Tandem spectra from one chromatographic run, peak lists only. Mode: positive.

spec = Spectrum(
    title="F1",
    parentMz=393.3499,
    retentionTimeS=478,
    ions=[(96.0857, 30), (123.1174, 34), (151.1039, 38), (157.0958, 38), (158.1052, 32), (180.0731, 27), (205.1873, 25), (251.1908, 31), (262.1258, 28), (269.2317, 38), (294.1947, 25), (307.0497, 32), (313.2698, 26), (393.3444, 100)]
)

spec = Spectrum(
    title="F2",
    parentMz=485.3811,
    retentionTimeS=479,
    ions=[(95.0455, 4), (119.0944, 3), (121.1042, 4), (137.1282, 5), (145.1004, 5), (225.0538, 5), (227.1057, 3), (237.0492, 3), (426.3368, 4), (445.2896, 3), (465.3946, 4), (483.3062, 4), (483.3537, 7), (485.3821, 100)]
)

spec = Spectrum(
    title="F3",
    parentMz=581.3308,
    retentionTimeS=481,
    ions=[(180.9414, 20), (212.1040, 19), (223.0167, 20), (225.0992, 19), (249.0653, 20), (337.1133, 23), (451.1206, 18), (505.2632, 18), (507.2659, 26), (525.2596, 21), (563.4302, 18), (579.3544, 20), (579.4056, 25), (581.3286, 100)]
)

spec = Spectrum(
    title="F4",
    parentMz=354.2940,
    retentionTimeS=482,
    ions=[(95.0197, 44), (107.0864, 43), (113.0956, 100), (121.0651, 57), (175.0962, 49), (197.1185, 66), (279.2286, 50), (280.2295, 46), (297.2501, 46), (299.2493, 44), (307.2895, 43), (331.3027, 71), (332.3098, 58), (352.2640, 47)]
)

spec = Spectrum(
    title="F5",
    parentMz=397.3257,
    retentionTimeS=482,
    ions=[(86.0643, 11), (93.0669, 17), (97.0645, 12), (119.0866, 8), (126.1256, 9), (141.0562, 9), (143.0638, 10), (175.1542, 10), (205.1952, 9), (213.0587, 9), (255.2304, 8), (363.3245, 10), (395.3643, 19), (397.3261, 100)]
)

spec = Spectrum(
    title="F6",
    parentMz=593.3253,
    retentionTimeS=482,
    ions=[(135.1164, 19), (153.1701, 15), (167.1090, 16), (184.1038, 19), (189.1140, 15), (261.0779, 16), (261.1502, 16), (293.2007, 15), (297.2502, 15), (415.3034, 15), (537.2738, 36), (552.3566, 16), (591.3625, 15), (593.3270, 100)]
)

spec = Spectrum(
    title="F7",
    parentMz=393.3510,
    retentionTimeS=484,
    ions=[(95.0797, 40), (121.1021, 42), (157.1448, 17), (159.1207, 28), (173.1370, 19), (187.1427, 20), (201.1554, 18), (219.1830, 17), (229.1907, 20), (247.2503, 18), (255.1983, 27), (270.2231, 19), (275.2806, 20), (393.3463, 100)]
)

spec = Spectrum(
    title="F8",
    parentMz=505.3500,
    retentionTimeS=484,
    ions=[(139.1093, 4), (177.1127, 8), (189.1250, 4), (280.9756, 5), (403.2513, 4), (445.3058, 4), (461.3144, 6), (462.3108, 7), (471.3848, 3), (502.2457, 5), (503.2798, 4), (503.3328, 7), (503.3909, 8), (505.3467, 100)]
)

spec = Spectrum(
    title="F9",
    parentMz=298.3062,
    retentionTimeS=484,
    ions=[(97.0991, 8), (99.1211, 8), (125.0967, 7), (141.0635, 6), (143.1027, 7), (157.1048, 7), (157.1236, 9), (168.1316, 6), (195.1612, 6), (213.1690, 7), (243.2105, 7), (253.1847, 7), (279.2347, 11), (298.3065, 100)]
)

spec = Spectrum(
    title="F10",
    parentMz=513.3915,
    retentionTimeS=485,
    ions=[(189.1576, 64), (190.1696, 30), (191.1765, 66), (192.1864, 20), (203.1815, 87), (263.1941, 64), (264.2046, 20), (393.3509, 25), (453.3126, 29), (453.3761, 31), (454.3853, 19), (477.4082, 19), (495.3914, 19), (513.3848, 100)]
)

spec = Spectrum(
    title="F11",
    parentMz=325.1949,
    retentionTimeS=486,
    ions=[(97.1026, 51), (137.0936, 51), (201.1439, 79), (213.1425, 38), (247.2241, 15), (269.1297, 100), (285.2964, 61), (308.2164, 59), (309.2080, 47), (323.2683, 40)]
)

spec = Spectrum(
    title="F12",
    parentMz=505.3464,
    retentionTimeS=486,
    ions=[(99.0849, 7), (133.1018, 9), (179.1073, 8), (181.0510, 8), (184.2105, 8), (199.1411, 7), (220.1793, 10), (225.1553, 9), (317.3356, 7), (442.3857, 7), (461.2845, 8), (488.3457, 7), (503.2942, 7), (505.3421, 100)]
)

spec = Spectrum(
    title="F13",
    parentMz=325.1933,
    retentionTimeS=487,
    ions=[(85.1055, 91), (141.0904, 87), (182.1947, 100), (247.2328, 68), (263.3112, 38), (285.2825, 60), (323.1353, 75)]
)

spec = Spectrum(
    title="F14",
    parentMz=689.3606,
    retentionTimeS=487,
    ions=[(175.1360, 20), (186.1220, 19), (233.0320, 18), (233.1453, 18), (389.2586, 21), (395.1902, 25), (423.1977, 17), (440.2800, 16), (497.2302, 30), (497.2750, 17), (505.3440, 18), (633.3074, 17), (687.3879, 20), (689.3686, 100)]
)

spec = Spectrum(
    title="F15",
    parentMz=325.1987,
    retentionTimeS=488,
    ions=[(175.0980, 10), (182.0277, 5), (191.1707, 14), (253.2023, 12), (291.1840, 11), (323.1396, 12), (325.2012, 100)]
)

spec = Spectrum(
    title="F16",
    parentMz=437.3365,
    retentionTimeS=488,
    ions=[(113.0978, 85), (115.0341, 82), (163.0789, 77), (163.1164, 93), (167.1105, 62), (171.1123, 60), (175.1416, 100), (179.0876, 89), (224.0733, 74), (227.1673, 63), (288.2473, 82), (304.9937, 70), (419.3384, 93), (419.3951, 100)]
)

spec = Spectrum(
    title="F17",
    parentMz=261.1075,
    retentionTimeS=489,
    ions=[(109.0984, 6), (195.2278, 7), (219.1814, 4), (257.7437, 4), (261.1064, 100)]
)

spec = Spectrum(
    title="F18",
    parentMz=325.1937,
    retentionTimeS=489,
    ions=[(97.1038, 11), (159.1128, 11), (169.0409, 10), (199.1231, 9), (223.0295, 12), (257.2252, 14), (280.0368, 3), (289.1794, 11), (323.2370, 9), (325.1958, 100)]
)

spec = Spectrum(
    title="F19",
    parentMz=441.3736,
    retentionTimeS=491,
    ions=[(95.0801, 95), (115.0587, 43), (125.0931, 40), (167.1030, 49), (173.1182, 42), (186.1542, 60), (223.2293, 48), (233.1918, 43), (235.1643, 48), (255.1844, 49), (287.2394, 44), (405.3604, 46), (421.3496, 55), (439.3374, 100)]
)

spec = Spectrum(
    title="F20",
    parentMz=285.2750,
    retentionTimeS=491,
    ions=[(95.0791, 11), (97.0627, 13), (103.0823, 11), (117.0938, 17), (125.0980, 7), (125.1343, 13), (135.1233, 10), (165.1673, 12), (219.1959, 10), (269.1653, 8), (283.2122, 9), (285.2712, 100)]
)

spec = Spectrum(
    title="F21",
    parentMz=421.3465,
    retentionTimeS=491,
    ions=[(109.1010, 87), (145.1063, 69), (153.0918, 74), (163.1426, 62), (180.9820, 100), (187.1080, 62), (192.1817, 61), (199.1555, 65), (241.1746, 87), (243.1627, 62), (243.2110, 86), (269.2236, 64), (352.2757, 87), (403.3330, 93)]
)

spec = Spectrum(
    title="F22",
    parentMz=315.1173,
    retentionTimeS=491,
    ions=[(105.0296, 5), (106.0278, 4), (106.9948, 6), (148.9939, 5), (149.0603, 100), (150.0282, 5), (150.0571, 16), (179.1011, 8), (229.1991, 7), (270.2222, 9), (313.2493, 10), (313.3166, 12), (313.3691, 7)]
)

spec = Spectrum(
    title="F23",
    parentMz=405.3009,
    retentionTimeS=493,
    ions=[(110.1037, 22), (149.1379, 26), (191.1893, 22), (285.2620, 17), (327.3016, 15), (403.2375, 22), (403.3071, 22), (403.3453, 40), (405.3047, 100)]
)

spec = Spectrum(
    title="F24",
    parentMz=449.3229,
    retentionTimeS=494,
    ions=[(159.1001, 9), (203.1792, 6), (259.2393, 8), (287.2242, 6), (291.1183, 8), (324.2836, 6), (390.1406, 7), (403.2402, 6), (411.2394, 6), (415.3359, 6), (433.3970, 9), (447.3285, 8), (447.3906, 7), (449.3185, 100)]
)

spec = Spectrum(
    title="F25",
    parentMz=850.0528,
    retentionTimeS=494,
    ions=[(125.0663, 19), (154.0058, 19), (165.0851, 16), (169.0675, 18), (198.7741, 18), (219.1288, 19), (427.3583, 26), (449.3203, 16), (451.9534, 16), (469.3056, 16), (675.9719, 17), (807.9903, 100), (809.0085, 23), (809.0521, 16)]
)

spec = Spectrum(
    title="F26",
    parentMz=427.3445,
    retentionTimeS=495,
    ions=[(115.0780, 14), (125.0598, 22), (143.0650, 22), (155.1145, 8), (189.1355, 8), (217.1946, 13), (267.2626, 18), (297.1325, 11), (329.2873, 12), (407.3165, 8), (409.3130, 12), (425.2656, 11), (425.3518, 28), (427.3492, 100)]
)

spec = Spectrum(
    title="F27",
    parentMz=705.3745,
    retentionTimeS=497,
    ions=[(163.0502, 22), (173.1200, 16), (175.1232, 24), (209.0755, 18), (264.9853, 15), (291.2209, 15), (302.9965, 14), (375.2333, 19), (420.1665, 14), (477.4240, 15), (537.1653, 18), (703.4442, 17), (703.5441, 29), (705.3804, 100)]
)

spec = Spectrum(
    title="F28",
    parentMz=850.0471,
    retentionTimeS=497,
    ions=[(155.9887, 15), (247.0080, 12), (277.1292, 11), (319.9395, 14), (408.2826, 11), (427.3443, 12), (433.3280, 21), (543.9301, 16), (547.3023, 13), (675.9448, 16), (807.8530, 13), (807.9823, 100), (808.9941, 14), (850.0385, 18)]
)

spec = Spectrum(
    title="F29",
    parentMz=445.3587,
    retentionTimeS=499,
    ions=[(97.0658, 21), (109.1056, 25), (111.1137, 29), (157.1005, 23), (227.1431, 28), (273.1854, 21), (381.3535, 49), (409.3492, 36), (426.3555, 21), (427.3536, 100), (428.3717, 36), (429.3534, 24), (443.3289, 36), (443.3855, 16)]
)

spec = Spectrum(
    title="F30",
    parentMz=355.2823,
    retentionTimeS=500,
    ions=[(95.0883, 95), (111.0605, 95), (222.0044, 100), (308.3334, 17), (337.3105, 56), (337.3443, 56), (353.1970, 56), (353.2465, 66), (353.3359, 94)]
)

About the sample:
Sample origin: Homo sapiens
MS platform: maXis
Study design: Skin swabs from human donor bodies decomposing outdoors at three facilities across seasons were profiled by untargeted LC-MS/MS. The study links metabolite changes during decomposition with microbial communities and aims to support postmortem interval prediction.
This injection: method: reverse phase C18, positive ESI, maXis II; material: skin swab; clinical group: deceased; extract: 80% methanol; treatment: decomposition of donor body outdoors
Title: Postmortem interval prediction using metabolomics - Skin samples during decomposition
